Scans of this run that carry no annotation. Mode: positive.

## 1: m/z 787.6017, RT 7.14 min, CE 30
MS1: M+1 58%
strong (>30%): 787.6009
weak (<5%): 87.5073 87.5143 184.0735 196.8901

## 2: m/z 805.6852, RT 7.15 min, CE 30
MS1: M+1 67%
strong (>30%): 805.6871
weak (<5%): 89.5165 89.5236 201.4111 787.5859

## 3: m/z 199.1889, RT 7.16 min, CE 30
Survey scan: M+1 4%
strong (>30%): 199.1889
weak (<5%): 74.0966 100.0758

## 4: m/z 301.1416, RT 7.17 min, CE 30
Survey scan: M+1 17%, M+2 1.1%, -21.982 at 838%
strong (>30%): 301.1423
weak (<5%): 219.2292

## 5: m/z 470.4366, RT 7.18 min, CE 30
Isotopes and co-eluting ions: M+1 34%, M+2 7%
strong (>30%): 470.4362
weak (<5%): 117.6032

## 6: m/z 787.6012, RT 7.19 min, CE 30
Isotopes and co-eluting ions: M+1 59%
strong (>30%): 787.6011
weak (<5%): 87.5073 87.5142 184.0734 196.8901

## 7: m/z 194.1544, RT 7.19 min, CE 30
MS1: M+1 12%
strong (>30%): 194.1542
weak (<5%): 98.0601 104.0706 129.0733 135.0443

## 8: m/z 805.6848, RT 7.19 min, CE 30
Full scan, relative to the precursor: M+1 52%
strong (>30%): 805.6869
weak (<5%): 89.5168 89.5238 201.4108 219.2109 787.5938

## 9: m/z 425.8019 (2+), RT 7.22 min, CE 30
strong (>30%): 184.0736
medium (5-30%): 86.0966 331.2635 387.2902 425.8020 667.5313
weak (<5%): 81.0700 125.0003 175.1482

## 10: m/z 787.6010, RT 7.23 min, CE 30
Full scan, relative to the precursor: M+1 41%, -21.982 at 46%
strong (>30%): 787.6011
weak (<5%): 184.0736 196.8897 196.9132

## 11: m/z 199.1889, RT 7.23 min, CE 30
strong (>30%): 199.1890
weak (<5%): 74.0966

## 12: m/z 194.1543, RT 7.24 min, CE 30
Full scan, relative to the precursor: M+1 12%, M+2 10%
strong (>30%): 194.1542
weak (<5%): 98.0601 104.0709 129.0731 135.0440

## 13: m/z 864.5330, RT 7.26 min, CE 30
strong (>30%): 184.0737 193.9029 302.9178 304.1975 304.2361 708.1855 831.4193

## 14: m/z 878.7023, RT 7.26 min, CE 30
strong (>30%): 95.9253 165.9817 219.2176 219.2434 336.4098 362.7284

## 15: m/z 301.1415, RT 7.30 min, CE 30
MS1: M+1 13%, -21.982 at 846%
strong (>30%): 301.1426
weak (<5%): 106.0652

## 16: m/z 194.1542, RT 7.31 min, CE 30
strong (>30%): 194.1542
weak (<5%): 98.0600 104.0709 129.0734 135.0444

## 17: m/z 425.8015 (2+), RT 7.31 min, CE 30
strong (>30%): 184.0737
medium (5-30%): 86.0967 331.2640 387.2894 425.8024 667.5307

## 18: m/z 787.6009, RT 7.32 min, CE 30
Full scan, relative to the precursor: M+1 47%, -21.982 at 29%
strong (>30%): 787.6011
weak (<5%): 184.0739 196.8897 218.1279

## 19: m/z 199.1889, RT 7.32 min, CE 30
strong (>30%): 199.1890
weak (<5%): 74.0966

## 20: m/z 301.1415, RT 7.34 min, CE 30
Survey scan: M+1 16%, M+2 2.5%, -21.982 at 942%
strong (>30%): 301.1424

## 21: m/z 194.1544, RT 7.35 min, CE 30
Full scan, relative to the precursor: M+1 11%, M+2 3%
strong (>30%): 194.1543
weak (<5%): 98.0604 104.0709 129.0730 135.0443

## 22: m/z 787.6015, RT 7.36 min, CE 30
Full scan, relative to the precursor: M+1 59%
strong (>30%): 787.6008
weak (<5%): 184.0735 196.8896 196.9125

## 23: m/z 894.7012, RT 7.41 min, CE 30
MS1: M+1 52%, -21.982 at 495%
strong (>30%): 539.2422 540.2453 894.7086
weak (<5%): 500.3193 555.2268 556.2278 615.2534 616.2593

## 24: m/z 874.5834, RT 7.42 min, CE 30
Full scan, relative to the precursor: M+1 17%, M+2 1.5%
strong (>30%): 535.2615 594.2776 595.2815 596.2853 874.5836
medium (5-30%): 460.2218 461.2263 462.2320 533.2550 534.2584 536.2644 593.2734 694.6626 712.6733

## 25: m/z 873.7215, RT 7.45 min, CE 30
strong (>30%): 534.2583 535.2613 593.2739 594.2784 595.2821
medium (5-30%): 460.2216 461.2269 533.2551 592.2693 693.6603
weak (<5%): 462.2347

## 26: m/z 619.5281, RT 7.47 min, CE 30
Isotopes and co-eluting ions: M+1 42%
strong (>30%): 619.5279
weak (<5%): 154.8741

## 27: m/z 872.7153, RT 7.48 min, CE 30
strong (>30%): 533.2552 534.2585 593.2748 594.2795
medium (5-30%): 459.2185 460.2227 592.2689
weak (<5%): 461.2312

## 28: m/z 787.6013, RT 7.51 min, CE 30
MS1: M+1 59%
strong (>30%): 787.6008
weak (<5%): 184.0738 196.8896

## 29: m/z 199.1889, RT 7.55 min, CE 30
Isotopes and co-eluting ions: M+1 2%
strong (>30%): 199.1890
weak (<5%): 74.0965

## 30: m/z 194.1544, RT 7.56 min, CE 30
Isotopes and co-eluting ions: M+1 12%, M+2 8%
strong (>30%): 194.1542
weak (<5%): 98.0600 104.0708 129.0728 135.0442

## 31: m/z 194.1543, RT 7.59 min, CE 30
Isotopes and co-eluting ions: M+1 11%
strong (>30%): 194.1541
weak (<5%): 98.0601 104.0707 129.0730 135.0439

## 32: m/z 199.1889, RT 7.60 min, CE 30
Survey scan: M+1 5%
strong (>30%): 199.1889
weak (<5%): 74.0966 80.9480 83.0856

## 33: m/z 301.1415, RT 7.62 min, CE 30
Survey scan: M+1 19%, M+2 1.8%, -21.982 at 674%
strong (>30%): 301.1422
weak (<5%): 219.2381

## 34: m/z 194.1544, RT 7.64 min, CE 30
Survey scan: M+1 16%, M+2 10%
strong (>30%): 194.1542
weak (<5%): 98.0601 104.0708 129.0730 135.0440

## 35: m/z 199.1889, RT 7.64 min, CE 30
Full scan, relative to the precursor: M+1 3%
strong (>30%): 199.1889
weak (<5%): 74.0966

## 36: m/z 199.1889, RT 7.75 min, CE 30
strong (>30%): 199.1889
weak (<5%): 74.0964 100.0755

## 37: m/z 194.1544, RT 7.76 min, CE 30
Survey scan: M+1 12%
strong (>30%): 194.1542
weak (<5%): 98.0604 104.0707 129.0729 135.0444

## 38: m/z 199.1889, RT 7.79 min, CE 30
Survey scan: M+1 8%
strong (>30%): 199.1889
weak (<5%): 74.0965 80.9481

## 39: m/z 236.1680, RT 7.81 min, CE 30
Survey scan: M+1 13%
strong (>30%): 104.0708 219.0478 236.1678
medium (5-30%): 133.1046 135.0836 141.0007 171.1201
weak (<5%): 143.0884

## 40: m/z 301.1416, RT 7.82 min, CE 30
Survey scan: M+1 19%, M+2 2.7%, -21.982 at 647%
strong (>30%): 301.1423
weak (<5%): 213.9736

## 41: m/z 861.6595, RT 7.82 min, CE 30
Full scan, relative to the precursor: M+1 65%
strong (>30%): 861.6588
weak (<5%): 465.2833

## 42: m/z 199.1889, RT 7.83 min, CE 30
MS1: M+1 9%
strong (>30%): 199.1890
weak (<5%): 74.0966 83.0853

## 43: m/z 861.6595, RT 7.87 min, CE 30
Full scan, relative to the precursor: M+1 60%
strong (>30%): 861.6589
weak (<5%): 465.2830

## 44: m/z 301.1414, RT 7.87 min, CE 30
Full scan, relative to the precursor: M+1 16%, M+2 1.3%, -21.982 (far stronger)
strong (>30%): 301.1429
weak (<5%): 106.0653

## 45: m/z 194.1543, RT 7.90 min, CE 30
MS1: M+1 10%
strong (>30%): 194.1542
weak (<5%): 98.0601 104.0709 129.0728 135.0441

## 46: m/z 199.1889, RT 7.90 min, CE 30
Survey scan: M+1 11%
strong (>30%): 199.1889
weak (<5%): 74.0966

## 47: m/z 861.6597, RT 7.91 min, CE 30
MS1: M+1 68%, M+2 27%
strong (>30%): 861.6587
weak (<5%): 465.2829

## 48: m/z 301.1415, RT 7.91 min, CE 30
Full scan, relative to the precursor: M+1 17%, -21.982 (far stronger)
strong (>30%): 301.1428
weak (<5%): 106.0651

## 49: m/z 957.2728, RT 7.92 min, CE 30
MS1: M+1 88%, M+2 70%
strong (>30%): 124.9619 219.2283 332.0277 399.2828 568.3114 602.0081 679.3484

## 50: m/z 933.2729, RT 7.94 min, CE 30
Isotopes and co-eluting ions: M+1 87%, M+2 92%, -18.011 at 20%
strong (>30%): 118.9188 304.2071 629.4026 759.2310

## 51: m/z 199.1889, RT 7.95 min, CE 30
strong (>30%): 199.1890
weak (<5%): 74.0965 80.9478

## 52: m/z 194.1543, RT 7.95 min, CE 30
strong (>30%): 194.1543
weak (<5%): 98.0602 104.0708 129.0730 135.0442

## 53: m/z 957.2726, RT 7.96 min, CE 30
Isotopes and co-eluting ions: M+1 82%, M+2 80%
strong (>30%): 216.8156 216.8361 301.8194 304.2159 337.0625 440.4893 561.4174
medium (5-30%): 130.0442

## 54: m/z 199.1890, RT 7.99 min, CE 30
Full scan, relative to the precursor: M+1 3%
strong (>30%): 199.1890
weak (<5%): 74.0965 80.9479 100.0760

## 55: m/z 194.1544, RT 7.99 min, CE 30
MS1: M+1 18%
strong (>30%): 194.1542
weak (<5%): 98.0601 104.0707 129.0730 135.0443

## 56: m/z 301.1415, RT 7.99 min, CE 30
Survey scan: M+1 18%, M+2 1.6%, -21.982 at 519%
strong (>30%): 301.1422
weak (<5%): 301.1846

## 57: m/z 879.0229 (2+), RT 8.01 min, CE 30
strong (>30%): 570.2115 570.7131 571.2138
medium (5-30%): 600.2233 600.7227 601.2250 709.8604 1199.4281 1200.4370

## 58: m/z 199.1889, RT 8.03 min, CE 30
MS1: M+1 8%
strong (>30%): 199.1890
weak (<5%): 74.0966

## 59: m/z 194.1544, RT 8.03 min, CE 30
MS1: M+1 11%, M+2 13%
strong (>30%): 194.1542
weak (<5%): 98.0600 104.0708 129.0733 135.0441

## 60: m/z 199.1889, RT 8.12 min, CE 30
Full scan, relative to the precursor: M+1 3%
strong (>30%): 199.1890
weak (<5%): 74.0967 83.0857

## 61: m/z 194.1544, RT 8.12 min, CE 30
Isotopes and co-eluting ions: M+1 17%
strong (>30%): 194.1542
weak (<5%): 98.0601 104.0707 129.0727 135.0442

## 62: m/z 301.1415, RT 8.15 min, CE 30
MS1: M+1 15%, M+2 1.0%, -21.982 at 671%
strong (>30%): 301.1422

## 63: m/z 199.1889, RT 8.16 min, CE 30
strong (>30%): 199.1890
weak (<5%): 74.0964 80.9480 83.0856

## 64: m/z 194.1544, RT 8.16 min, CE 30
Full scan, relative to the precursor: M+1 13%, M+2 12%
strong (>30%): 194.1542
weak (<5%): 98.0603 104.0709 129.0728 135.0441

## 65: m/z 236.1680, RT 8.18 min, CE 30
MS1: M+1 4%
strong (>30%): 104.0708 219.0479 236.1678
medium (5-30%): 133.1044 135.0837 141.0005 171.1204 213.2063

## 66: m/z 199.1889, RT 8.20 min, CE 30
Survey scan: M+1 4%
strong (>30%): 199.1889
weak (<5%): 74.0965 80.9482 83.0858

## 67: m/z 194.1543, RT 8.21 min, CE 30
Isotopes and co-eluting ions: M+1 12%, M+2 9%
strong (>30%): 194.1542
weak (<5%): 98.0602 104.0709 129.0730 135.0441

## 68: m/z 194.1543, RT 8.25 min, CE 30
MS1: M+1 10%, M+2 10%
strong (>30%): 194.1541
weak (<5%): 98.0603 104.0707 129.0729 135.0444

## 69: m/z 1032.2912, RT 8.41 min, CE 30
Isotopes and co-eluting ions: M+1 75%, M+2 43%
strong (>30%): 70.0483
medium (5-30%): 70.0420 81.0700 107.0863 147.9150 219.1915 260.1070 261.2214 391.1967 515.3910 859.7299

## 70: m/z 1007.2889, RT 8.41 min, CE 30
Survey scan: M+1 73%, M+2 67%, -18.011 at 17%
strong (>30%): 82.9451 107.0859 304.2013 308.0483 530.2003 709.7050

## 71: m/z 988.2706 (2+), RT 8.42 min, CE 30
strong (>30%): 73.0469 91.0576 167.0556 239.0954 241.0920 299.0621 300.0630 301.0599 302.0603 303.0582 357.0677 359.0691 361.0250 363.0243

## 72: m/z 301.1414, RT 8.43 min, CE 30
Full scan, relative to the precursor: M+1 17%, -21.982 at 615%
strong (>30%): 301.1422
weak (<5%): 218.1064

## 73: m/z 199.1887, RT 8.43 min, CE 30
strong (>30%): 199.1889
weak (<5%): 74.0966 80.9477 100.0758

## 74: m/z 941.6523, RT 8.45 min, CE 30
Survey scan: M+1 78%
strong (>30%): 663.3545 941.6520
medium (5-30%): 591.2604 592.2679 603.3332 662.3474
weak (<5%): 459.2170 532.2469 533.2542 605.2783

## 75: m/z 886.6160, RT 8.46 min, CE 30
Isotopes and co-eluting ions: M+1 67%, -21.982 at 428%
strong (>30%): 886.6146
weak (<5%): 98.5083 98.5164 221.6408 282.0927

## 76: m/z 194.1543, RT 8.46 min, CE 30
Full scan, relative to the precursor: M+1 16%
strong (>30%): 194.1542
weak (<5%): 98.0600 104.0709 129.0732 135.0442

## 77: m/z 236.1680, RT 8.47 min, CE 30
strong (>30%): 104.0708 219.0477 236.1680
medium (5-30%): 133.1040 135.0837 141.0005 171.1201

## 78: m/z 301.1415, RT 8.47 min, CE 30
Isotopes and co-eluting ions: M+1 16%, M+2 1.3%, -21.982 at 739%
strong (>30%): 301.1422
weak (<5%): 217.9953

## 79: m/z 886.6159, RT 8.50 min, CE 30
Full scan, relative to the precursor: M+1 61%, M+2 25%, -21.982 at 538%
strong (>30%): 886.6148
weak (<5%): 98.5084 98.5166 221.6411 282.0925

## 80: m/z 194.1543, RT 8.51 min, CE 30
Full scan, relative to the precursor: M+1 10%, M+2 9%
strong (>30%): 194.1542
weak (<5%): 98.0602 104.0706 129.0730 135.0439

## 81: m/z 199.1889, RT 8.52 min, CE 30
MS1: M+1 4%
strong (>30%): 199.1889
weak (<5%): 74.0964 80.9481

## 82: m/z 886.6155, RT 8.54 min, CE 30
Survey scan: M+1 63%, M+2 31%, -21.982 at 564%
strong (>30%): 886.6149
weak (<5%): 184.0738 219.2142 548.2336

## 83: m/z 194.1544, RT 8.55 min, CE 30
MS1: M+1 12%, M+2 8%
strong (>30%): 194.1542
weak (<5%): 98.0604 104.0708 129.0731 135.0442

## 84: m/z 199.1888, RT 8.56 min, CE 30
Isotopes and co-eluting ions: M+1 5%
strong (>30%): 199.1889
weak (<5%): 74.0966 83.0855 100.0761

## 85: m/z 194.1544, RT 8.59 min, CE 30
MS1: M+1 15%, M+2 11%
strong (>30%): 194.1542
weak (<5%): 98.0600 104.0708 129.0729 135.0443

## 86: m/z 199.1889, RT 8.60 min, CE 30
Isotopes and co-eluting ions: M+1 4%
strong (>30%): 199.1890
weak (<5%): 74.0967

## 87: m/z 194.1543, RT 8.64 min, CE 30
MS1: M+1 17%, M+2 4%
strong (>30%): 194.1541
weak (<5%): 98.0601 104.0708 129.0734 135.0443

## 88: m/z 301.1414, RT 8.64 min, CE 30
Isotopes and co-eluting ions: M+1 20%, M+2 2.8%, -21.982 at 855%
strong (>30%): 301.1421
weak (<5%): 106.0656

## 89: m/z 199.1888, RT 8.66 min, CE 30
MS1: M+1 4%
strong (>30%): 199.1889
weak (<5%): 74.0966 80.9481

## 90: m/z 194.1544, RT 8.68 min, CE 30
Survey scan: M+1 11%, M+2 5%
strong (>30%): 194.1542
weak (<5%): 98.0601 104.0708 129.0731 135.0439

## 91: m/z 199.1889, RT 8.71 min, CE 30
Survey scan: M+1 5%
strong (>30%): 199.1889
weak (<5%): 74.0965 100.0755

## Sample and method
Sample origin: Arabidopsis thaliana
Acquired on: Thermo Q Exactive HF hybrid Orbitrap
Run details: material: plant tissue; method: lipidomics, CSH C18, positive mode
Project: Arabidopsis Nit1 knockout metabolomics
